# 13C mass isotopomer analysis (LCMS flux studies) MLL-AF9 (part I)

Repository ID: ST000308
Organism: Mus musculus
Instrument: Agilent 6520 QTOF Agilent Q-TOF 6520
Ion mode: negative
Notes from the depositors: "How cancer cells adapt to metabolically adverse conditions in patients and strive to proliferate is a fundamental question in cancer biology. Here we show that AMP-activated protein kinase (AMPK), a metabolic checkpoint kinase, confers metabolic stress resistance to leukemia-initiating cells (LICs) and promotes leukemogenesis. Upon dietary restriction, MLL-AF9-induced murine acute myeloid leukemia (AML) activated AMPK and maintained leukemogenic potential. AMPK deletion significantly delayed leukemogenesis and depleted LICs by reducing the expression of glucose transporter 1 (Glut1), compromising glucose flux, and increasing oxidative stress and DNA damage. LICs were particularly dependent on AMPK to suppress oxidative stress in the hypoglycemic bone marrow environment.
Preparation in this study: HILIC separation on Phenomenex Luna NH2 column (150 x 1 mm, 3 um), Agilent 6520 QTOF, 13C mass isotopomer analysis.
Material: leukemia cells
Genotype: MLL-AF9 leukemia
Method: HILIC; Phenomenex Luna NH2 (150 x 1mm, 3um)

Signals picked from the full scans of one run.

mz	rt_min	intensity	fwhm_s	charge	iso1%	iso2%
420.795	2.27	1.3e3	8	-	-	-
463.148	2.27	1.3e3	9	-	-	-
469.310	2.29	5.2e3	37	1	34	-
649.455	2.29	5.0e3	9	1	59	-
249.157	2.29	2.2e3	7	-	-	-
468.158	2.29	2.2e3	6	-	-	-
311.114	2.29	1.9e3	8	-	-	-
659.198	2.31	5.6e3	7	1	55	-
211.078	2.31	5.4e3	6	-	-	-
713.186	2.31	4.5e3	5	-	-	-
369.239	2.31	4.0e3	8	-	-	-
273.152	2.31	3.3e3	5	-	-	-
539.141	2.31	3.2e3	6	-	-	-
581.077	2.31	3.1e3	6	-	-	-
306.152	2.31	3.0e3	6	-	-	-
593.131	2.31	2.9e3	5	-	-	-
419.084	2.31	2.7e3	6	-	-	-
715.186	2.31	2.5e3	5	-	-	-
455.331	2.31	2.4e3	20	-	-	-
580.082	2.31	2.2e3	4	-	-	-
773.151	2.31	1.9e3	5	-	-	-
719.215	2.31	1.7e3	10	-	-	-
638.602	2.31	1.6e3	5	-	-	-
541.156	2.31	1.5e3	4	-	-	-
514.310	2.32	5.5e3	6	-	-	-
626.351	2.32	5.0e3	4	-	-	-
281.248	2.32	3.7e3	7	-	-	-
93.034	2.32	2.7e3	8	-	-	-
744.954	2.32	2.6e3	5	-	-	-
277.120	2.32	2.5e3	4	-	-	-
607.379	2.32	1.6e3	6	-	-	-
125.035	2.32	1.6e3	11	-	-	-
538.351	2.34	6.2e3	5	-	-	-
1051.656	2.34	5.9e3	5	1	52	-
585.376	2.34	5.4e3	7	-	-	-
608.390	2.34	4.2e3	6	-	-	-
513.318	2.34	4.1e3	6	-	-	-
1077.699	2.34	3.8e3	4	-	-	-
224.068	2.34	3.7e3	6	-	-	-
628.362	2.34	3.4e3	6	-	-	-
636.349	2.34	3.1e3	4	-	-	-
844.947	2.34	3.1e3	5	-	-	-
1079.689	2.34	2.9e3	5	1	62	-
894.945	2.34	2.7e3	5	-	-	-
794.950	2.34	2.5e3	5	-	-	-
614.283	2.34	2.5e3	6	-	-	-
694.958	2.34	2.5e3	5	-	-	-
644.958	2.34	2.2e3	7	-	-	-
944.940	2.34	2.2e3	4	-	-	-
994.941	2.34	1.9e3	4	-	-	-
594.963	2.34	1.9e3	8	-	-	-
610.396	2.34	1.7e3	5	-	-	-
1011.656	2.36	6.0e3	6	1	60	-
1081.694	2.36	4.1e3	5	1	57	59
241.082	2.36	3.9e3	10	-	-	-
360.310	2.36	3.6e3	6	-	-	-
1037.674	2.36	3.4e3	4	1	57	-
586.361	2.36	2.8e3	7	-	-	-
1111.629	2.36	1.6e3	4	-	-	-
781.537	2.36	1.6e3	12	-	-	-
544.966	2.36	1.5e3	9	-	-	-
664.385	2.36	1.5e3	6	-	-	-
1065.704	2.36	1.5e3	4	-	-	-
1014.659	2.36	1.4e3	4	-	-	-
640.333	2.36	1.4e3	6	-	-	-
606.230	2.36	1.3e3	5	-	-	-
590.261	2.37	5.7e3	9	-	-	-
1039.682	2.37	5.7e3	6	1	50	45
356.103	2.37	3.6e3	7	-	-	-
296.081	2.37	3.2e3	7	-	-	-
807.565	2.37	3.1e3	14	-	-	-
680.451	2.37	2.5e3	8	-	-	-
592.257	2.37	1.6e3	7	-	-	-
706.468	2.37	1.5e3	5	-	-	-
494.969	2.37	1.3e3	4	-	-	-
574.294	2.39	3.5e3	6	-	-	-
656.405	2.39	3.1e3	9	1	38	44
586.366	2.39	3.1e3	8	1	39	-
682.430	2.39	2.1e3	8	-	-	-
632.268	2.39	1.8e3	9	-	-	-
430.973	2.39	1.6e3	10	-	-	-
390.824	2.39	1.5e3	32	-	-	-
620.296	2.39	1.5e3	5	-	-	-
757.499	2.39	1.3e3	6	-	-	-
251.029	2.39	1.3e3	6	-	-	-
576.281	2.41	2.3e3	7	-	-	-
547.346	2.41	2.2e3	5	-	-	-
374.141	2.41	2.0e3	6	-	-	-
380.977	2.41	1.8e3	12	-	-	-
153.991	2.41	1.6e3	15	-	-	-
634.257	2.41	1.6e3	7	-	-	-
495.361	2.41	1.6e3	5	-	-	-
330.978	2.41	1.4e3	9	-	-	-
804.556	2.41	1.4e3	5	-	-	-
806.558	2.42	6.0e3	9	-	-	-
279.056	2.42	4.0e3	7	-	-	-
758.495	2.42	3.9e3	19	1	42	-
780.533	2.42	3.4e3	6	-	-	-
734.453	2.42	3.2e3	7	1	43	-
336.265	2.42	3.1e3	18	-	-	-
390.166	2.42	2.4e3	10	-	-	-
766.522	2.42	2.3e3	11	-	-	-
708.441	2.42	2.1e3	8	1	47	-
785.512	2.42	2.0e3	7	-	-	-
732.497	2.42	1.7e3	11	-	-	-
614.397	2.42	1.6e3	10	-	-	-
754.532	2.42	1.5e3	9	-	-	-
180.989	2.42	1.3e3	25	-	-	-
684.433	2.42	1.2e3	6	-	-	-
752.548	2.44	5.1e3	50	1	34	-
832.562	2.44	3.6e3	21	1	51	-
489.278	2.44	3.3e3	6	1	31	-
756.499	2.44	3.3e3	22	-	-	-
590.356	2.44	2.4e3	5	1	46	39
280.982	2.44	1.7e3	14	-	-	-
619.431	2.46	3.3e3	24	1	55	-
818.565	2.46	3.2e3	12	-	-	-
433.140	2.46	2.2e3	6	-	-	-
497.252	2.46	1.9e3	14	-	-	-
816.599	2.46	1.8e3	14	1	66	-
793.571	2.46	1.6e3	6	-	-	-
675.504	2.47	1.6e3	22	-	-	-
669.280	2.47	1.3e3	10	-	-	-
696.176	2.47	1.2e3	84	-	-	-
723.469	2.47	1.2e3	16	-	-	-
670.418	2.47	1.2e3	9	-	-	-
819.580	2.47	1.2e3	7	-	-	-
806.570	2.49	4.5e3	13	-	-	-
349.239	2.49	3.2e3	6	1	25	-
258.919	2.49	2.3e3	24	-	-	-
172.955	2.49	2.2e3	10	-	-	-
645.448	2.49	1.9e3	27	1	66	-
409.273	2.49	1.7e3	8	-	-	-
722.458	2.49	1.6e3	13	-	-	-
746.495	2.49	1.4e3	11	-	-	-
858.557	2.49	1.4e3	24	-	-	-
728.543	2.49	1.4e3	12	-	-	-
847.645	2.51	3.7e3	32	1	78	56
466.157	2.51	2.4e3	14	-	-	-
363.254	2.51	2.0e3	7	-	-	-
857.504	2.51	1.7e3	4	-	-	-
703.531	2.51	1.6e3	13	-	-	-
773.503	2.51	1.5e3	7	-	-	-
307.193	2.52	5.9e3	8	-	-	-
790.593	2.52	5.6e3	25	-	-	-
337.204	2.52	5.0e3	5	-	-	-
796.517	2.52	3.9e3	19	1	55	-
335.223	2.52	3.7e3	8	-	-	-
381.234	2.52	3.7e3	9	-	-	-
809.531	2.52	3.2e3	25	-	-	-
446.354	2.52	2.6e3	16	-	-	-
748.470	2.52	2.4e3	13	-	-	-
368.977	2.52	2.1e3	5	-	-	-
351.220	2.52	1.9e3	6	-	-	-
661.585	2.52	1.4e3	57	-	-	-
485.280	2.52	1.4e3	9	-	-	-
720.472	2.52	1.2e3	8	1	44	-
881.509	2.52	1.2e3	8	1	88	-
768.546	2.54	4.3e3	17	-	-	-
425.261	2.54	2.0e3	6	-	-	-
323.195	2.54	1.8e3	7	-	-	-
793.581	2.54	1.6e3	5	-	-	-
552.274	2.54	1.6e3	6	-	-	-
308.193	2.54	1.5e3	8	-	-	-
674.511	2.54	1.4e3	33	-	-	-
697.173	2.54	1.3e3	88	1	56	-
411.107	2.54	1.3e3	16	-	-	-
776.556	2.56	3.2e3	15	1	57	-
230.985	2.56	1.6e3	23	-	-	-
869.672	2.56	1.5e3	13	-	-	-
345.094	2.56	1.5e3	17	-	-	-
261.055	2.56	1.4e3	31	-	-	-
263.044	2.56	1.4e3	8	-	-	-
767.536	2.56	1.3e3	12	-	-	-
791.594	2.57	2.9e3	10	-	-	-
445.124	2.57	2.1e3	13	-	-	-
720.482	2.57	1.2e3	22	1	44	-
839.499	2.57	1.2e3	5	-	-	-
309.174	2.59	5.2e3	6	-	-	-
353.203	2.59	4.2e3	6	1	21	-
250.143	2.59	3.7e3	7	-	-	-
684.438	2.59	3.6e3	18	-	-	-
141.016	2.59	2.3e3	121	-	-	-
798.516	2.59	2.2e3	16	1	74	-
368.245	2.59	1.6e3	22	-	-	-
506.291	2.59	1.5e3	5	-	-	-
820.553	2.61	2.8e3	15	-	-	-
815.489	2.61	2.7e3	7	1	74	-
708.477	2.61	2.2e3	22	-	-	-
504.274	2.61	2.1e3	9	-	-	-
130.992	2.61	1.6e3	29	-	-	-
774.493	2.61	1.5e3	15	-	-	-
759.495	2.61	1.5e3	15	-	-	-
397.224	2.61	1.5e3	5	-	-	-
785.514	2.62	2.7e3	6	-	-	-
800.501	2.62	1.6e3	25	1	71	-
420.093	2.62	1.6e3	8	-	-	-
404.150	2.62	1.3e3	10	-	-	-
837.541	2.64	2.4e3	11	-	-	-
728.462	2.64	1.4e3	9	-	-	-
675.410	2.64	1.4e3	6	-	-	-
449.334	2.64	1.4e3	9	-	-	-
710.454	2.66	5.2e3	17	1	50	-
649.391	2.66	2.9e3	8	1	49	-
785.523	2.66	2.8e3	22	-	-	-
327.033	2.66	2.4e3	19	-	-	-
708.483	2.66	2.1e3	10	-	-	-
509.216	2.66	1.6e3	6	-	-	-
829.503	2.66	1.3e3	12	-	-	-
781.541	2.66	1.2e3	8	-	-	-
765.472	2.67	5.3e3	10	-	-	-
834.577	2.67	4.9e3	25	-	-	-
530.304	2.67	1.6e3	11	-	-	-
472.341	2.67	1.2e3	7	-	-	-
734.495	2.69	3.2e3	21	-	-	-
787.523	2.69	3.2e3	24	-	-	-
766.503	2.69	2.7e3	9	-	-	-
327.029	2.69	2.2e3	12	-	-	-
569.254	2.69	2.1e3	8	-	-	-
715.456	2.69	1.5e3	11	-	-	-
801.519	2.69	1.2e3	8	-	-	-
784.518	2.71	5.3e3	33	-	-	-
183.011	2.71	4.0e3	11	-	-	-
406.260	2.71	2.9e3	9	1	33	-
741.473	2.71	2.4e3	11	-	-	-
838.551	2.71	1.4e3	20	-	-	-
526.291	2.72	3.5e3	9	1	32	-
836.558	2.72	2.7e3	55	-	-	-
251.131	2.72	1.8e3	11	-	-	-
768.523	2.74	4.7e3	7	-	-	-
555.238	2.74	3.1e3	9	-	-	-
735.498	2.74	2.2e3	16	-	-	-
686.450	2.74	2.2e3	4	-	-	-
528.305	2.74	1.9e3	8	1	54	-
844.621	2.76	4.8e3	26	1	65	-
390.270	2.76	3.7e3	7	-	-	-
302.065	2.76	2.5e3	32	-	-	-
321.173	2.76	2.0e3	8	-	-	-
755.500	2.76	1.6e3	14	-	-	-
602.447	2.76	1.5e3	9	-	-	-
473.375	2.76	1.2e3	6	-	-	-
786.527	2.77	3.3e3	54	-	-	-
558.238	2.77	2.0e3	7	1	45	59
275.167	2.77	1.5e3	6	-	-	-
304.065	2.77	1.4e3	20	-	-	-
691.453	2.79	4.1e3	10	1	40	-
488.313	2.79	4.0e3	8	1	33	-
520.256	2.79	3.7e3	9	1	30	-
835.576	2.79	2.2e3	17	-	-	-
805.508	2.79	2.1e3	11	-	-	-
686.469	2.79	1.9e3	28	1	60	-
754.515	2.79	1.8e3	12	-	-	-
200.055	2.79	1.5e3	18	-	-	-
388.249	2.79	1.4e3	9	-	-	-
245.068	2.79	1.4e3	9	-	-	-
869.529	2.81	3.5e3	15	1	61	25
504.306	2.81	2.9e3	10	1	34	-
237.114	2.81	2.2e3	9	-	-	-
754.510	2.81	2.1e3	44	-	-	-
503.293	2.81	1.6e3	8	-	-	-
291.198	2.81	1.4e3	10	-	-	-
536.249	2.82	3.5e3	12	-	-	-
604.460	2.82	3.0e3	12	1	45	-
283.048	2.82	2.1e3	11	-	-	-
489.313	2.82	1.4e3	11	-	-	-
761.514	2.84	3.9e3	33	-	-	-
223.100	2.84	3.1e3	11	-	-	-
552.212	2.84	1.8e3	11	-	-	-
899.589	2.84	1.7e3	8	1	61	-
941.597	2.84	1.2e3	9	-	-	-
518.281	2.84	1.2e3	9	-	-	-
873.575	2.86	3.9e3	7	1	48	-
915.583	2.86	3.2e3	8	1	45	-
490.329	2.86	2.9e3	10	1	51	-
140.012	2.86	2.2e3	11	-	-	-
239.237	2.86	1.6e3	9	-	-	-
705.490	2.86	1.6e3	26	-	-	-
422.273	2.86	1.3e3	11	-	-	-
196.037	2.87	5.0e3	13	-	-	-
901.602	2.87	2.5e3	9	1	57	50
506.324	2.87	2.4e3	13	1	39	-
943.616	2.87	2.3e3	8	1	58	-
931.589	2.87	1.7e3	9	1	63	-
434.264	2.87	1.3e3	11	-	-	-
516.334	2.87	1.2e3	12	-	-	-
889.569	2.89	4.1e3	8	1	50	26
945.628	2.89	3.2e3	10	1	51	-
959.611	2.89	2.2e3	8	1	53	-
939.579	2.89	2.0e3	10	1	59	-
735.488	2.89	1.8e3	10	-	-	-
378.231	2.89	1.4e3	11	-	-	-
556.234	2.89	1.4e3	10	-	-	-
435.317	2.89	1.3e3	13	-	-	-
933.595	2.91	5.8e3	8	1	58	19
522.272	2.91	3.9e3	14	-	-	-
768.541	2.91	3.4e3	4	-	-	-
905.566	2.91	1.7e3	9	-	-	-
554.238	2.92	3.4e3	14	-	-	-
355.286	2.92	2.8e3	6	-	-	-
466.160	2.92	2.5e3	13	-	-	-
618.476	2.92	2.2e3	13	-	-	-
283.047	2.92	1.8e3	17	-	-	-
556.242	2.92	1.8e3	20	-	-	-
955.577	2.92	1.6e3	10	-	-	-
983.603	2.92	1.4e3	9	-	-	-
562.310	2.92	1.3e3	11	-	-	-
249.150	2.94	5.5e3	10	1	26	-
704.490	2.94	2.7e3	17	-	-	-
535.342	2.94	2.1e3	13	1	54	-
499.359	2.94	2.1e3	14	-	-	-
357.290	2.94	1.4e3	10	-	-	-
497.257	2.94	1.3e3	11	-	-	-
731.493	2.96	3.9e3	18	-	-	-
368.256	2.96	2.4e3	17	-	-	-
365.231	2.96	2.0e3	7	-	-	-
596.226	2.96	1.4e3	10	-	-	-
526.204	2.96	1.4e3	15	-	-	-
408.251	2.96	1.4e3	10	-	-	-
498.259	2.96	1.2e3	26	-	-	-
195.068	2.97	4.8e3	12	-	-	-
331.262	2.97	4.0e3	12	1	27	-
730.504	2.97	3.9e3	18	-	-	-
763.502	2.97	3.0e3	36	1	72	-
379.318	2.97	1.5e3	6	-	-	-
408.245	2.97	1.3e3	9	-	-	-
372.263	2.97	1.2e3	11	-	-	-
845.533	2.99	4.8e3	28	-	-	-
358.241	2.99	4.1e3	11	1	35	-
363.214	2.99	2.9e3	9	-	-	-
424.247	2.99	2.9e3	15	1	36	-
406.249	2.99	2.2e3	13	-	-	-
710.472	2.99	2.1e3	11	-	-	-
508.334	2.99	1.7e3	25	-	-	-
245.063	2.99	1.4e3	12	-	-	-
370.278	3.01	3.0e3	14	-	-	-
808.533	3.01	2.3e3	31	-	-	-
807.541	3.01	1.3e3	23	-	-	-
877.483	3.01	1.3e3	14	-	-	-
831.285	3.01	1.3e3	72	-	-	-
342.245	3.02	2.7e3	12	-	-	-
389.299	3.02	2.6e3	36	-	-	-
757.509	3.02	2.4e3	21	-	-	-
732.496	3.02	1.8e3	14	-	-	-
467.164	3.02	1.4e3	18	-	-	-
387.322	3.02	1.4e3	10	-	-	-
516.153	3.02	1.3e3	74	-	-	-
350.200	3.02	1.3e3	11	-	-	-
325.293	3.04	5.9e3	10	-	-	-
335.294	3.04	2.9e3	14	-	-	-
783.527	3.04	2.2e3	42	-	-	-
378.228	3.04	1.5e3	8	-	-	-
762.494	3.06	4.1e3	38	-	-	-
339.207	3.06	3.5e3	12	1	38	-
367.355	3.06	3.3e3	16	1	29	-
341.215	3.06	2.5e3	11	-	-	-
397.323	3.06	2.0e3	10	-	-	-
524.286	3.06	1.7e3	10	-	-	-
271.226	3.07	2.3e3	11	-	-	-
703.528	3.07	1.5e3	15	-	-	-
371.282	3.07	1.4e3	17	-	-	-
298.280	3.07	1.3e3	8	-	-	-
399.306	3.09	6.2e3	14	1	27	-
337.309	3.09	5.5e3	13	1	28	-
409.366	3.09	3.1e3	12	1	30	-
407.351	3.09	3.1e3	13	1	37	-
493.330	3.09	2.9e3	9	-	-	-
416.283	3.09	2.4e3	13	-	-	-
317.223	3.09	2.3e3	13	-	-	-
295.261	3.09	2.2e3	11	-	-	-
377.236	3.09	2.1e3	17	-	-	-
443.318	3.09	2.0e3	19	-	-	-
300.261	3.09	1.7e3	14	-	-	-
494.315	3.09	1.6e3	9	-	-	-
508.339	3.09	1.4e3	7	-	-	-
360.121	3.09	1.3e3	47	-	-	-
365.260	3.11	3.8e3	15	-	-	-
792.559	3.11	2.4e3	41	-	-	-
301.216	3.11	2.0e3	12	-	-	-
295.264	3.11	1.6e3	8	-	-	-
375.295	3.11	1.5e3	9	-	-	-
390.825	3.11	1.5e3	70	-	-	-
293.176	3.11	1.3e3	19	-	-	-
245.054	3.11	1.2e3	9	-	-	-
689.427	3.12	5.6e3	13	1	50	-
492.343	3.12	4.1e3	21	-	-	-
389.303	3.12	3.2e3	7	-	-	-
493.336	3.12	3.0e3	14	-	-	-
419.326	3.12	2.3e3	25	-	-	-
619.436	3.12	2.3e3	51	-	-	-
518.357	3.12	2.1e3	14	-	-	-
181.053	3.12	2.0e3	13	-	-	-
711.494	3.12	1.6e3	25	-	-	-
445.342	3.12	1.6e3	13	-	-	-
208.141	3.12	1.3e3	10	-	-	-
570.371	3.12	1.3e3	7	-	-	-
497.334	3.12	1.2e3	8	-	-	-
319.237	3.14	4.4e3	15	-	-	-
803.465	3.14	1.9e3	16	1	51	50
384.354	3.14	1.9e3	14	-	-	-
544.370	3.14	1.7e3	12	-	-	-
